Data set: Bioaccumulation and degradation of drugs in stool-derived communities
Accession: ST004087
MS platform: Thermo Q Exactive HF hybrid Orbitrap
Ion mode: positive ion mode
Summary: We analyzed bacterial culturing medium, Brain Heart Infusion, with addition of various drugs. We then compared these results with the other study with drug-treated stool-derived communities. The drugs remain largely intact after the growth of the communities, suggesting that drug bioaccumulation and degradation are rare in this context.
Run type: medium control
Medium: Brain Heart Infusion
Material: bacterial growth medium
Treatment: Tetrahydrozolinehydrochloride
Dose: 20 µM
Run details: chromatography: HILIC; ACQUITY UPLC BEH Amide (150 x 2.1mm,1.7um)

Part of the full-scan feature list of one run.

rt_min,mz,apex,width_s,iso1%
2.76,336.2282,4.2e6,2,14
2.76,142.0976,3.5e6,2,-
2.76,437.2509,3.3e6,5,22
2.76,345.2497,2.8e6,2,20
2.76,360.1501,2.5e6,2,-
2.76,233.1498,2.2e6,2,-
2.76,422.2497,2.0e6,2,-
2.76,557.3662,1.7e6,3,28
2.76,287.1172,1.4e6,2,-
2.76,304.1615,1.4e6,2,-
2.76,446.2246,1.2e6,3,-
2.76,258.1559,7.0e5,2,-
2.76,718.3610,5.6e5,2,-
2.76,253.1295,5.5e5,4,-
2.76,274.1765,5.3e5,3,-
2.76,647.3245,5.2e5,2,-
2.76,395.2347,4.9e5,2,-
2.77,465.1653,4.7e6,2,-
2.77,149.0268,4.0e6,2,-
2.77,374.6888,3.5e6,3,77
2.77,368.2297,2.5e6,2,19
2.77,253.0933,2.3e6,2,-
2.77,357.1883,1.6e6,2,-
2.77,188.0353,1.3e6,2,-
2.77,653.3620,1.2e6,2,41
2.77,687.3332,1.1e6,3,-
2.77,432.2085,1.0e6,3,-
2.77,499.2591,9.5e5,2,39
2.77,170.1653,9.0e5,3,-
2.77,409.1822,5.7e5,2,-
2.77,601.3197,4.1e5,2,-
2.78,376.1716,2.7e6,5,-
2.78,364.1615,2.2e6,2,-
2.78,231.0976,2.1e6,2,-
2.78,383.2039,2.0e6,2,-
2.78,357.2497,1.7e6,5,-
2.78,722.3180,1.2e6,4,-
2.78,180.0867,1.1e6,3,-
2.78,303.1454,9.4e5,2,-
2.78,74.0241,7.6e5,2,-
2.78,334.1437,5.9e5,3,-
2.78,129.1388,5.2e5,2,-
2.78,368.1459,4.0e5,4,-
2.78,174.1036,3.6e5,2,-
2.78,61.0402,3.3e5,9,-
2.78,230.1862,4.2e6,2,13
2.78,340.1979,4.0e6,3,15
2.78,389.2031,3.1e6,2,-
2.78,656.3803,2.9e6,3,41
2.78,328.6939,2.2e6,2,-
2.78,274.0920,2.0e6,4,-
2.78,265.0851,1.5e6,3,-
2.78,345.1768,1.5e6,5,-
2.78,502.2511,1.4e6,2,-
2.78,361.1982,1.3e6,3,-
2.78,296.0657,1.1e6,2,-
2.78,423.2603,1.0e6,2,-
2.78,433.1928,9.6e5,3,-
2.78,693.2487,9.5e5,2,-
2.78,524.2115,9.4e5,2,-
2.78,327.1664,8.7e5,6,-
2.78,241.1297,6.3e5,2,-
2.79,184.0733,3.5e6,2,-
2.79,545.3077,2.7e6,2,-
2.79,263.1064,2.5e6,2,-
2.79,125.0002,2.5e6,2,-
2.79,477.2193,2.4e6,3,26
2.79,519.2290,2.4e6,2,26
2.79,252.1709,1.9e6,3,-
2.79,198.1236,1.5e6,2,-
2.79,612.3010,1.3e6,2,-
2.79,64.7776,1.2e6,2,-
2.79,573.2887,1.1e6,2,-
2.79,333.1657,1.0e6,3,-
2.79,259.2753,9.9e5,3,-
2.79,256.9529,9.8e5,2,-
2.79,64.7787,9.8e5,2,-
2.79,650.3674,8.4e5,3,91
2.79,98.9847,7.6e5,2,-
2.79,579.2905,7.3e5,2,-
2.79,623.3166,6.9e5,2,-
2.79,574.1293,5.2e5,2,-
2.80,329.1823,1.8e6,3,-
2.80,289.1508,1.0e6,5,-
2.80,303.1551,8.2e5,2,-
2.80,316.1626,5.4e5,3,-
2.80,586.2845,4.6e5,1,-
2.80,430.2773,4.6e5,5,-
2.80,449.2239,4.3e5,4,-
2.80,558.2891,3.4e5,2,-
2.80,109.0690,3.4e6,2,-
2.80,83.0608,1.3e6,2,-
2.80,780.4977,8.8e5,2,-
2.80,598.3917,8.4e5,3,-
2.80,385.2561,8.4e5,7,-
2.80,245.1263,7.9e5,2,-
2.80,423.2356,7.1e5,7,-
2.80,467.2618,6.7e5,4,-
2.80,424.2194,6.4e5,3,-
2.80,171.1492,6.1e5,23,-
2.80,293.1897,5.3e5,2,-
2.80,136.0619,4.6e5,10,-
2.80,482.3087,3.9e5,5,-
2.80,533.2583,3.4e5,3,-
2.81,333.1920,2.8e6,2,19
2.81,325.0429,1.7e6,2,-
2.81,390.1982,1.5e6,1,-
2.81,227.1027,1.2e6,3,-
2.81,292.1501,1.1e6,2,-
2.81,259.1292,1.1e6,7,-
2.81,239.1391,1.0e6,3,-
2.81,608.2956,9.5e5,1,-
2.81,61.0317,9.2e5,2,-
2.81,408.1977,9.2e5,5,-
2.81,440.2257,9.1e5,2,-
2.81,226.1549,8.6e5,3,-
2.81,61.0326,7.2e5,2,-
2.81,248.1131,6.0e5,5,-
2.81,297.1079,5.9e5,2,-
2.81,442.2776,5.8e5,7,-
2.81,394.1282,5.6e5,2,-
2.81,624.4079,3.8e5,1,-
2.82,631.3230,4.6e6,2,37
2.82,362.1557,2.9e6,2,-
2.82,319.1400,2.3e6,2,-
2.82,588.2988,2.1e6,2,-
2.82,431.2136,2.1e6,3,-
2.82,302.1348,2.1e6,2,-
2.82,428.2867,2.0e6,3,20
2.82,274.1397,1.7e6,5,-
2.82,199.0826,1.6e6,2,-
2.82,453.2460,1.6e6,3,-
2.82,398.2042,1.3e6,2,-
2.82,192.0867,1.3e6,3,-
2.82,387.1990,1.1e6,2,-
2.82,98.0240,1.0e6,2,-
2.82,134.0579,9.4e5,1,-
2.82,412.2189,8.9e5,3,-
2.82,65.0485,8.4e5,3,-
2.82,415.2268,7.9e5,2,-
2.82,660.3204,7.7e5,3,-
2.82,72.0499,7.3e5,4,-
2.82,63.2033,6.5e5,2,-
2.82,65.0495,6.4e5,3,-
2.82,647.3608,6.3e5,1,-
2.82,261.1938,6.0e5,3,-
2.82,359.1564,5.9e5,1,-
2.82,414.2098,5.8e5,1,-
2.82,72.0511,5.1e5,5,-
2.82,338.1829,5.0e5,3,-
2.82,479.2716,4.9e5,2,-
2.82,457.2409,4.2e5,9,-
2.82,385.1290,2.9e6,2,-
2.82,151.0793,2.9e6,2,-
2.82,275.1253,2.3e6,2,-
2.82,118.0654,1.9e6,38,-
2.82,620.2776,1.7e6,2,43
2.82,149.0575,1.6e6,2,-
2.82,436.2403,1.4e6,2,-
2.82,299.1006,1.3e6,2,-
2.82,393.2245,1.2e6,2,-
2.82,150.0761,1.0e6,1,-
2.82,74.0242,9.7e5,1,-
2.82,131.0340,9.5e5,2,-
2.82,531.2774,8.8e5,3,-
2.82,239.1502,7.9e5,2,-
2.82,70.0293,7.2e5,2,-
2.82,486.2325,6.9e5,2,-
2.82,346.1612,6.9e5,2,-
2.82,599.8566,6.8e5,2,-
2.82,460.3132,6.2e5,7,-
2.82,391.1822,6.0e5,5,-
2.82,367.1712,4.9e5,2,-
2.82,354.2026,4.7e5,2,-
2.82,85.0288,4.3e5,2,-
2.82,352.1975,4.1e5,2,-
2.82,514.2981,3.4e5,4,-
2.83,359.2402,4.0e6,4,16
2.83,389.2507,3.7e6,2,15
2.83,188.1757,3.6e6,2,11
2.83,201.0870,2.6e6,2,-
2.83,678.3212,2.1e6,2,40
2.83,343.1725,1.7e6,2,-
2.83,402.2713,1.5e6,3,-
2.83,248.1242,1.3e6,3,-
2.83,419.1770,1.1e6,2,-
2.83,370.2084,9.4e5,5,-
2.83,189.0870,9.0e5,2,-
2.83,483.2565,7.2e5,2,-
2.83,417.1979,7.1e5,3,-
2.83,509.2721,6.9e5,2,-
2.83,446.2975,5.9e5,5,-
2.83,264.1081,5.9e5,5,-
2.83,545.2568,5.4e5,2,-
2.83,171.0764,5.2e5,2,-
2.83,324.6630,5.2e5,2,-
2.83,114.0664,3.6e5,3,-
2.83,203.1391,4.1e6,2,12
2.83,301.1506,3.5e6,2,-
2.83,238.1549,2.6e6,2,12
